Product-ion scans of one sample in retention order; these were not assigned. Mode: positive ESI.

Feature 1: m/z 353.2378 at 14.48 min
[84.959, 100] [219.102, 38] [272.989, 63] [274.053, 36] [289.132, 38] [293.093, 45] [305.015, 39] [321.203, 47] [321.232, 38] [335.218, 53]

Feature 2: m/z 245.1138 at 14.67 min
[58.959, 61] [74.095, 100] [124.119, 88] [125.093, 49] [127.078, 21] [166.965, 23] [171.095, 46] [174.990, 36] [185.098, 47] [228.203, 63]

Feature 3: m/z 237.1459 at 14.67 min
[81.066, 63] [95.081, 94] [128.975, 71] [154.974, 78] [163.110, 36] [170.937, 86] [188.914, 34] [192.943, 33] [196.056, 57] [237.146, 100]

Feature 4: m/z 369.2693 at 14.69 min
[117.036, 51] [226.145, 49] [305.113, 46] [324.254, 45] [326.925, 51] [336.919, 100] [336.957, 51] [337.101, 52] [337.123, 62] [347.023, 99]

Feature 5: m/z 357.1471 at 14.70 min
[73.045, 6] [85.062, 6] [95.085, 4] [107.017, 5] [111.034, 4] [153.074, 6] [244.925, 6] [279.919, 5] [293.226, 5] [357.147, 100]

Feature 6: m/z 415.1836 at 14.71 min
[76.997, 7] [85.103, 10] [98.984, 8] [151.095, 9] [335.818, 10] [346.848, 9] [351.130, 100] [357.140, 14] [369.139, 20] [383.143, 13]

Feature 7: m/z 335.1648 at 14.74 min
[86.092, 82] [121.025, 55] [184.116, 46] [225.079, 54] [249.144, 100] [259.000, 71] [272.064, 41] [275.233, 58] [284.941, 77] [317.273, 81]

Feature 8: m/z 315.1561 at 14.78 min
[85.101, 40] [91.019, 65] [109.100, 45] [133.098, 66] [165.066, 37] [212.205, 64] [249.178, 49] [278.942, 37] [283.864, 32] [315.156, 100]

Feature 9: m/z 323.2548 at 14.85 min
[83.010, 100] [90.977, 31] [98.981, 46] [137.055, 31] [193.116, 33] [240.048, 44] [241.887, 34] [291.124, 41] [291.192, 68] [314.242, 44]

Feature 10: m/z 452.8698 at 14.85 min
[227.126, 8] [243.133, 17] [295.169, 12] [301.021, 8] [341.271, 13] [373.138, 8] [373.194, 10] [389.174, 100] [420.318, 9] [421.209, 16]

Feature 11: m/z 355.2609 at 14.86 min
[57.069, 77] [61.009, 42] [97.103, 42] [151.072, 46] [189.016, 51] [197.085, 100] [241.888, 54] [273.988, 41] [319.227, 46] [323.225, 97]

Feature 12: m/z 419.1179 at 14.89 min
[201.051, 22] [219.096, 18] [267.115, 16] [337.151, 28] [351.129, 100] [355.126, 24] [369.177, 44] [387.180, 40] [401.186, 21] [419.123, 18]

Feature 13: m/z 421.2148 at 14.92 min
[87.982, 4] [91.052, 4] [133.087, 5] [273.141, 5] [295.170, 6] [339.157, 4] [341.264, 100] [359.254, 4] [389.172, 42] [421.214, 8]

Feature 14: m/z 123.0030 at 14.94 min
[90.978, 3] [95.003, 5] [106.963, 21] [106.977, 17] [106.999, 2] [107.026, 1] [123.003, 100]

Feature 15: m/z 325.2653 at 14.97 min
[267.193, 4] [268.993, 6] [279.954, 3] [280.109, 4] [293.172, 6] [293.945, 3] [294.077, 6] [307.090, 3] [309.894, 8] [325.270, 100]

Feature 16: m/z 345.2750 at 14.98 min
[149.062, 2] [280.955, 1] [295.192, 2] [306.042, 3] [312.927, 2] [312.975, 1] [313.184, 37] [327.014, 2] [328.258, 3] [345.275, 100]

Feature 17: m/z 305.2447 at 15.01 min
[127.109, 44] [136.085, 36] [143.082, 36] [143.102, 43] [206.998, 45] [242.211, 43] [242.979, 100] [262.187, 42] [263.064, 46] [305.242, 81]

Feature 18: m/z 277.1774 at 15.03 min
[87.983, 2] [151.003, 4] [167.031, 6] [229.038, 9] [231.098, 7] [244.918, 6] [245.042, 7] [245.152, 5] [245.890, 4] [277.177, 100]

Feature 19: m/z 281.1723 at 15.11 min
[109.097, 2] [156.888, 2] [185.118, 2] [230.997, 3] [231.954, 2] [245.184, 3] [248.988, 3] [249.143, 3] [263.240, 3] [281.172, 100]

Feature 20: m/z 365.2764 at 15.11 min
[89.058, 35] [90.062, 14] [107.070, 14] [126.053, 66] [151.096, 15] [240.234, 31] [262.214, 79] [307.272, 100] [333.203, 27] [365.274, 78]

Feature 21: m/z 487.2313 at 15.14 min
[208.092, 2] [271.127, 3] [351.061, 3] [357.144, 20] [358.148, 3] [381.290, 2] [415.268, 2] [455.102, 2] [467.250, 3] [487.229, 100]

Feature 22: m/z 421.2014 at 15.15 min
[91.054, 11] [105.067, 11] [146.981, 15] [171.137, 11] [296.191, 13] [304.926, 12] [341.267, 51] [355.156, 9] [389.175, 100] [415.195, 8]

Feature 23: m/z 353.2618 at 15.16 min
[127.021, 6] [305.017, 16] [321.205, 2] [321.226, 2] [325.253, 2] [335.159, 3] [335.222, 2] [335.255, 5] [337.144, 2] [353.264, 100]

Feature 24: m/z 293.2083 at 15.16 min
[147.982, 4] [203.102, 4] [207.103, 2] [221.112, 4] [227.039, 2] [229.110, 3] [276.988, 4] [277.179, 3] [278.125, 3] [293.209, 100]

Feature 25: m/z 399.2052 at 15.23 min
[92.055, 12] [283.116, 6] [303.161, 6] [311.239, 7] [330.189, 5] [335.152, 100] [367.106, 11] [367.180, 13] [367.294, 8] [374.207, 6]

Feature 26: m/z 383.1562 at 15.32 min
[105.002, 5] [109.098, 6] [131.050, 10] [209.215, 5] [225.057, 11] [251.069, 8] [260.902, 6] [323.251, 8] [335.149, 6] [351.131, 100]

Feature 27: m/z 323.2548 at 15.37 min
[69.069, 15] [83.010, 40] [123.039, 9] [125.019, 12] [137.060, 16] [150.097, 9] [235.200, 12] [237.003, 12] [291.193, 100] [292.198, 11]

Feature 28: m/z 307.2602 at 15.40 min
[84.959, 54] [85.064, 49] [105.033, 75] [107.067, 100] [123.118, 45] [154.996, 42] [160.993, 39] [256.905, 43] [280.111, 54] [307.262, 95]

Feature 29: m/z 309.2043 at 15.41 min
[55.053, 10] [123.075, 7] [245.009, 8] [245.892, 11] [249.184, 8] [259.001, 7] [277.181, 7] [291.127, 8] [291.187, 12] [309.204, 100]

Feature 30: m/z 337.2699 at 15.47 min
[64.978, 20] [93.071, 39] [125.131, 22] [129.032, 18] [139.033, 17] [233.012, 21] [256.210, 22] [258.908, 21] [305.248, 18] [337.267, 100]

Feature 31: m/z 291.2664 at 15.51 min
[71.083, 24] [84.957, 23] [91.052, 33] [95.085, 29] [213.954, 21] [222.945, 21] [231.136, 21] [242.217, 23] [243.017, 27] [249.184, 100]

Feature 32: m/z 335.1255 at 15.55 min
[149.020, 2] [286.027, 1] [291.267, 1] [299.199, 1] [300.060, 2] [300.294, 1] [305.124, 1] [318.089, 3] [319.113, 4] [335.125, 100]

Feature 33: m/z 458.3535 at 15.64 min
[311.742, 8] [369.094, 12] [423.281, 3] [426.131, 3] [427.061, 4] [427.233, 3] [440.422, 8] [441.150, 16] [442.161, 3] [458.352, 100]

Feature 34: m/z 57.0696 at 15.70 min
[55.936, 11] [56.939, 9] [56.965, 80] [57.069, 100] [57.109, 2]

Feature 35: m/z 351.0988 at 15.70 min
[71.080, 62] [127.019, 63] [134.937, 63] [151.052, 100] [155.106, 58] [254.867, 78] [259.207, 99] [293.046, 95] [333.201, 60] [333.244, 88]

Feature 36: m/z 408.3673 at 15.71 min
[195.121, 9] [376.052, 3] [376.325, 2] [376.965, 2] [377.107, 10] [383.658, 5] [391.200, 2] [391.340, 27] [392.171, 3] [408.368, 100]

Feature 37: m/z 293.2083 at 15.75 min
[83.052, 15] [104.991, 25] [212.923, 14] [217.059, 15] [218.054, 11] [231.932, 13] [246.955, 13] [257.228, 13] [275.199, 16] [293.208, 100]

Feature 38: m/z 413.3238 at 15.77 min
[91.054, 5] [102.127, 1] [157.085, 1] [378.162, 1] [381.117, 11] [381.364, 1] [382.131, 2] [395.403, 2] [396.254, 1] [413.325, 100]

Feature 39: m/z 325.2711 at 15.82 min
[69.068, 3] [247.123, 3] [276.984, 6] [279.158, 4] [279.186, 3] [280.163, 3] [293.190, 2] [307.247, 2] [309.030, 4] [325.271, 100]

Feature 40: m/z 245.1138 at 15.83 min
[62.061, 100] [63.062, 41] [93.070, 32] [109.104, 21] [135.046, 34] [135.115, 16] [169.018, 34] [183.015, 50] [200.197, 19] [226.904, 26]

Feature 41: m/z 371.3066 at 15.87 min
[60.079, 28] [71.087, 23] [129.056, 26] [241.179, 38] [259.185, 19] [315.269, 100] [324.159, 28] [327.263, 27] [339.194, 28] [355.189, 45]

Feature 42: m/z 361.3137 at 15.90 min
[77.004, 22] [91.022, 100] [99.079, 12] [115.057, 20] [129.074, 11] [131.051, 11] [198.935, 9] [265.204, 20] [297.256, 11] [343.298, 20]

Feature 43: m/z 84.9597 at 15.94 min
[56.941, 11] [56.962, 13] [84.959, 100]

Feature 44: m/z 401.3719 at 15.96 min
[313.295, 22] [337.259, 53] [351.240, 36] [369.206, 57] [369.229, 87] [369.285, 100] [369.352, 70] [383.151, 35] [383.322, 22] [387.366, 28]

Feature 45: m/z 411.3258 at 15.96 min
[61.010, 32] [97.061, 33] [103.060, 38] [131.089, 31] [281.259, 37] [331.015, 36] [337.260, 26] [350.859, 30] [393.272, 29] [411.329, 100]

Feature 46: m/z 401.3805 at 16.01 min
[329.286, 4] [337.258, 4] [351.237, 4] [369.225, 13] [369.242, 9] [369.284, 14] [369.352, 9] [383.154, 7] [387.185, 4] [401.380, 100]

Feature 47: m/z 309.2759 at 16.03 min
[57.068, 100] [58.066, 90] [81.072, 33] [99.080, 37] [161.042, 64] [199.019, 48] [244.882, 46] [244.917, 35] [291.188, 74] [309.272, 39]

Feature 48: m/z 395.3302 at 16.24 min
[57.068, 57] [71.083, 66] [81.069, 80] [85.101, 72] [87.064, 60] [99.062, 59] [120.079, 100] [144.049, 80] [149.129, 99] [378.101, 86]

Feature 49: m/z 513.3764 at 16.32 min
[58.066, 45] [117.073, 31] [171.031, 32] [193.120, 49] [195.943, 69] [208.969, 43] [228.979, 42] [481.200, 67] [495.462, 38] [513.377, 100]

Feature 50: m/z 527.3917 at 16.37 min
[269.135, 1] [295.166, 2] [456.881, 2] [463.120, 1] [495.098, 2] [495.166, 2] [495.864, 2] [496.197, 1] [496.370, 1] [527.392, 100]

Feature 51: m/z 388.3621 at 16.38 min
[60.079, 6] [76.076, 6] [147.063, 6] [167.052, 6] [356.206, 11] [356.271, 12] [362.943, 5] [370.359, 11] [371.316, 84] [388.361, 100]

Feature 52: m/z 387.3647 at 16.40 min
[100.114, 4] [129.073, 5] [181.190, 7] [332.299, 6] [355.195, 8] [355.264, 10] [356.191, 4] [369.357, 17] [371.310, 7] [387.364, 100]

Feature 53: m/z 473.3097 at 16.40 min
[114.072, 17] [114.973, 16] [164.972, 16] [170.032, 19] [370.193, 18] [371.226, 18] [393.009, 23] [409.283, 37] [423.310, 42] [473.308, 100]

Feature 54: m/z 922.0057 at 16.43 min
[108.088, 27] [364.689, 26] [371.223, 26] [581.397, 16] [855.113, 14] [876.508, 17] [876.725, 15] [887.772, 21] [890.889, 18] [922.006, 100]

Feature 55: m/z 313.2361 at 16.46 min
[91.053, 7] [129.072, 2] [131.071, 2] [131.086, 2] [149.023, 2] [205.084, 14] [206.086, 2] [265.178, 2] [281.267, 2] [313.234, 100]

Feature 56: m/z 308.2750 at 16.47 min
[151.097, 7] [269.187, 3] [276.926, 6] [276.972, 2] [277.000, 2] [277.128, 7] [288.974, 2] [290.921, 2] [291.252, 48] [308.271, 100]

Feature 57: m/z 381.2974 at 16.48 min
[60.079, 18] [69.068, 17] [73.045, 20] [94.005, 18] [117.075, 17] [185.119, 25] [317.162, 16] [349.165, 21] [349.274, 18] [381.296, 100]

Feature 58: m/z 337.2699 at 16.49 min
[127.111, 25] [139.019, 21] [139.033, 23] [153.128, 35] [242.021, 20] [245.993, 25] [260.174, 39] [305.211, 29] [305.240, 18] [337.267, 100]

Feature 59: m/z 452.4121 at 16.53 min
[151.043, 44] [179.107, 46] [239.148, 39] [344.218, 100] [420.192, 70] [421.092, 33] [421.186, 37] [421.302, 32] [435.366, 93] [436.274, 36]

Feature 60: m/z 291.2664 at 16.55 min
[57.071, 39] [95.084, 75] [98.986, 25] [144.086, 11] [164.870, 48] [206.088, 58] [249.184, 47] [258.992, 30] [273.934, 43] [291.264, 100]

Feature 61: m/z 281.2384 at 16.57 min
[125.096, 35] [143.102, 15] [211.165, 23] [223.198, 13] [245.228, 20] [262.950, 15] [263.153, 19] [263.242, 16] [263.271, 27] [265.174, 100]

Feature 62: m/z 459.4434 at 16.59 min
[272.083, 2] [378.998, 3] [411.033, 6] [427.118, 2] [427.197, 3] [427.428, 4] [441.431, 5] [444.329, 3] [445.887, 3] [459.443, 100]

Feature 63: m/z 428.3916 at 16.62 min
[76.888, 3] [99.063, 3] [315.271, 3] [340.350, 6] [360.331, 3] [365.163, 3] [377.913, 3] [396.410, 21] [411.375, 3] [428.392, 100]

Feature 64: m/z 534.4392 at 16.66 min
[60.080, 6] [123.080, 4] [155.067, 4] [214.161, 4] [232.047, 7] [471.259, 5] [489.271, 7] [502.407, 4] [516.454, 5] [534.440, 100]

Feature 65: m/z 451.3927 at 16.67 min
[77.002, 2] [128.995, 2] [406.215, 2] [419.118, 2] [419.158, 2] [419.231, 3] [432.899, 2] [433.236, 2] [435.335, 3] [451.394, 100]

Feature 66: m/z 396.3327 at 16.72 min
[69.068, 3] [112.010, 2] [123.009, 2] [223.058, 2] [331.960, 2] [333.142, 2] [361.240, 2] [365.140, 2] [365.166, 2] [396.333, 100]

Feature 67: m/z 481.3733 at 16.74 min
[391.301, 87] [417.197, 56] [449.176, 72] [449.226, 53] [449.281, 52] [449.335, 59] [450.215, 65] [450.236, 53] [463.351, 100] [465.284, 79]

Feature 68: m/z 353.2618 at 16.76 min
[125.094, 2] [143.066, 1] [226.953, 1] [290.884, 1] [297.297, 5] [302.922, 1] [305.015, 22] [335.241, 2] [337.669, 2] [353.262, 100]

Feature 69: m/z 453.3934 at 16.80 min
[175.044, 97] [226.059, 79] [323.089, 58] [355.153, 79] [420.979, 77] [421.226, 95] [421.286, 80] [421.321, 77] [435.308, 100] [435.342, 98]

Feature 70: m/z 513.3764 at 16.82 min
[57.068, 49] [60.078, 48] [98.094, 83] [126.980, 44] [241.078, 57] [241.118, 26] [363.158, 26] [468.420, 37] [491.272, 69] [513.370, 100]

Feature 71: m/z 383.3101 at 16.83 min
[57.070, 23] [131.053, 30] [197.194, 15] [316.268, 16] [350.957, 20] [351.174, 35] [351.237, 100] [352.202, 21] [365.341, 19] [366.306, 14]

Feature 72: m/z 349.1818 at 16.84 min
[99.078, 44] [119.034, 39] [121.030, 46] [159.115, 61] [164.977, 70] [239.129, 100] [261.096, 48] [289.244, 34] [313.279, 40] [317.205, 58]

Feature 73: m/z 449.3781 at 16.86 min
[68.976, 20] [105.069, 18] [122.986, 15] [202.081, 16] [321.259, 12] [367.134, 12] [371.229, 17] [385.193, 15] [386.228, 14] [449.379, 100]

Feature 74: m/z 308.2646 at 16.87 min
[179.105, 3] [199.206, 2] [228.232, 3] [235.125, 5] [275.925, 2] [276.928, 1] [276.986, 2] [291.200, 5] [291.253, 8] [308.263, 100]

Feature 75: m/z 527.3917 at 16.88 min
[58.064, 23] [83.058, 51] [89.055, 21] [110.092, 31] [134.939, 39] [369.211, 25] [408.751, 17] [415.308, 19] [477.217, 32] [527.389, 100]

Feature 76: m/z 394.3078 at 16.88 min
[133.082, 2] [195.123, 3] [255.060, 3] [349.181, 5] [362.312, 6] [362.746, 2] [377.327, 7] [379.291, 3] [386.052, 2] [394.309, 100]

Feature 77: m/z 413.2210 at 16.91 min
[89.058, 12] [97.046, 9] [101.041, 9] [125.135, 8] [301.139, 14] [349.168, 100] [350.170, 14] [367.175, 9] [381.117, 9] [381.194, 16]

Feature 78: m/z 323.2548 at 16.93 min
[57.068, 39] [80.022, 28] [83.010, 100] [123.043, 32] [125.019, 40] [125.061, 20] [149.059, 20] [165.086, 23] [277.088, 16] [307.259, 37]

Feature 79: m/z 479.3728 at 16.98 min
[405.289, 8] [415.146, 9] [429.203, 12] [447.171, 100] [447.218, 22] [447.333, 22] [448.168, 14] [461.348, 87] [463.130, 17] [463.219, 11]

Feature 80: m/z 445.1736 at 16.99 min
[101.041, 7] [117.071, 6] [192.126, 5] [300.271, 5] [341.015, 7] [349.168, 100] [367.177, 15] [381.117, 35] [381.193, 64] [399.204, 12]

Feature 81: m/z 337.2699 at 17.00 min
[57.070, 76] [84.961, 37] [96.092, 77] [99.078, 100] [109.097, 42] [125.019, 36] [153.122, 39] [167.143, 34] [183.112, 38] [190.921, 38]

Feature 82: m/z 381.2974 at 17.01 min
[113.057, 23] [121.103, 26] [142.962, 30] [177.092, 16] [192.114, 24] [293.064, 21] [306.183, 23] [349.169, 100] [365.143, 25] [381.297, 98]

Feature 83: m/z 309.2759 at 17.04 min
[85.063, 63] [85.100, 64] [111.042, 100] [123.076, 94] [135.085, 65] [147.081, 68] [177.161, 52] [203.074, 65] [216.203, 84] [221.153, 57]

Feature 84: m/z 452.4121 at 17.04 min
[146.069, 100] [239.150, 82] [417.296, 58] [419.922, 76] [420.264, 44] [421.109, 54] [434.128, 52] [434.319, 79] [435.369, 98] [446.966, 42]

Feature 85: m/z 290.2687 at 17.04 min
[190.023, 2] [202.167, 1] [231.085, 2] [255.231, 1] [255.269, 3] [257.964, 1] [268.159, 4] [272.290, 1] [273.200, 4] [290.269, 100]

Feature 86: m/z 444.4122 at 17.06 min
[98.094, 10] [103.059, 8] [349.167, 100] [353.321, 9] [367.181, 7] [379.102, 7] [381.118, 42] [381.195, 39] [426.379, 10] [426.425, 10]

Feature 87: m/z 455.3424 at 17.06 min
[159.045, 3] [383.377, 2] [423.189, 4] [423.288, 11] [437.359, 2] [438.404, 5] [438.667, 2] [439.070, 2] [439.381, 2] [455.347, 100]

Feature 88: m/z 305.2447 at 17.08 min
[84.093, 28] [89.057, 16] [111.113, 19] [143.085, 7] [177.123, 22] [221.157, 7] [242.978, 23] [251.095, 13] [287.130, 26] [305.242, 100]

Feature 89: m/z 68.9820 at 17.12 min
[65.036, 27] [68.983, 100]

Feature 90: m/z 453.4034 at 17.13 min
[101.048, 95] [208.102, 54] [229.007, 57] [239.148, 74] [421.221, 57] [421.343, 78] [435.329, 63] [436.051, 63] [436.299, 79] [443.814, 100]

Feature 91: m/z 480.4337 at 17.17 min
[83.063, 19] [179.176, 19] [332.198, 25] [434.340, 19] [448.171, 32] [448.222, 46] [449.102, 58] [449.179, 100] [462.347, 89] [471.656, 22]

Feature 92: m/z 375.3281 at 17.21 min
[57.070, 13] [91.021, 75] [131.051, 13] [133.070, 11] [279.216, 100] [309.147, 13] [311.166, 31] [312.173, 10] [341.253, 8] [343.302, 9]

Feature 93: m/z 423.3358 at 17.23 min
[145.068, 87] [240.151, 46] [367.148, 55] [367.299, 53] [367.337, 100] [391.229, 60] [405.329, 45] [405.361, 74] [407.335, 66] [408.258, 55]

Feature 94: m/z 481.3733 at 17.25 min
[449.103, 7] [449.178, 9] [449.218, 3] [449.339, 8] [449.766, 4] [450.365, 3] [463.350, 9] [464.887, 2] [465.342, 3] [481.369, 100]

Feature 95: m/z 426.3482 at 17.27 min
[58.064, 2] [339.346, 9] [358.346, 1] [395.407, 9] [409.339, 3] [409.364, 1] [410.358, 3] [410.740, 1] [410.864, 1] [426.348, 100]

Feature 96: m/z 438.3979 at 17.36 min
[71.084, 79] [108.079, 66] [151.038, 81] [239.143, 41] [269.983, 43] [371.158, 40] [403.326, 39] [406.821, 100] [407.071, 38] [421.348, 58]

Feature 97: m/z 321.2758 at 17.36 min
[55.016, 100] [101.060, 23] [120.945, 27] [123.037, 32] [126.982, 23] [209.172, 74] [210.932, 54] [213.037, 26] [214.101, 34] [253.193, 43]

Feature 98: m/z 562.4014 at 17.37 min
[190.118, 1] [282.278, 1] [326.215, 2] [423.413, 1] [530.073, 1] [530.178, 1] [546.357, 1] [548.521, 1] [553.857, 1] [562.400, 100]

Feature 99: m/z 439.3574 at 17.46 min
[81.069, 89] [95.083, 71] [212.080, 62] [407.184, 100] [421.386, 57] [422.901, 88] [423.828, 69] [430.326, 63] [430.774, 65] [430.833, 59]

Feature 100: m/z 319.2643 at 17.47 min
[89.057, 3] [115.074, 1] [151.096, 12] [203.167, 1] [231.017, 1] [241.189, 1] [286.896, 1] [286.956, 1] [303.253, 2] [319.262, 100]

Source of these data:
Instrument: 6545 Q-TOF LC/MS
Run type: blank
Dataset: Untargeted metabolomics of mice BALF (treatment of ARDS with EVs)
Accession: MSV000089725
